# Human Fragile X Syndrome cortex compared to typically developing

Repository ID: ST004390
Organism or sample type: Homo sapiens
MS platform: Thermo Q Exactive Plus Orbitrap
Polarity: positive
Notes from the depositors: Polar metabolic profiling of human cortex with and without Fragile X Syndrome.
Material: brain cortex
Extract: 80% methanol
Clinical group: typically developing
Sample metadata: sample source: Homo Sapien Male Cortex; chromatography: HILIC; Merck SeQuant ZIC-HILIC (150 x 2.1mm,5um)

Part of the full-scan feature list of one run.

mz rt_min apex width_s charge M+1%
120.081 2.04 1.4e6 9 1 8
218.085 2.04 1.2e6 6 - -
216.069 2.04 9.6e5 7 - -
470.296 2.04 7.9e5 6 - -
176.074 2.04 7.5e5 7 - -
426.270 2.04 7.2e5 6 - -
263.140 2.04 7.0e5 7 - -
204.069 2.04 6.4e5 7 - -
192.102 2.04 6.2e5 6 - -
229.155 2.07 2.9e6 9 - -
238.107 2.07 2.0e6 6 - -
204.123 2.07 1.5e6 6 - -
220.097 2.07 1.3e6 7 - -
158.118 2.07 8.9e5 7 - -
382.243 2.07 6.3e5 7 - -
185.129 2.09 9.1e5 20 - -
195.123 2.11 2.6e6 22 1 9
171.113 2.14 2.5e6 64 - -
186.113 2.14 1.4e6 29 1 11
162.058 2.14 1.1e6 6 - -
162.058 2.24 1.4e6 32 1 9
171.113 2.28 2.2e6 72 - -
104.071 2.28 1.1e6 55 - -
114.092 2.31 4.6e6 20 1 7
144.982 2.31 2.6e6 6 - -
146.980 2.31 1.2e6 9 - -
144.066 2.31 1.1e6 7 - -
104.107 2.33 2.5e6 6 - -
157.079 2.33 2.1e6 9 1 7
113.108 2.33 1.6e6 17 - -
123.055 2.41 1.3e6 23 - -
113.108 2.45 1.6e6 23 - -
144.982 2.48 4.3e6 6 1 4
192.069 2.48 1.6e6 59 1 9
152.071 2.48 1.5e6 19 1 9
149.023 2.55 1.3e6 398 - -
144.066 2.58 1.7e6 23 - -
100.076 2.58 8.4e5 23 1 6
151.096 2.62 1.2e6 32 - -
185.111 2.70 6.8e5 26 - -
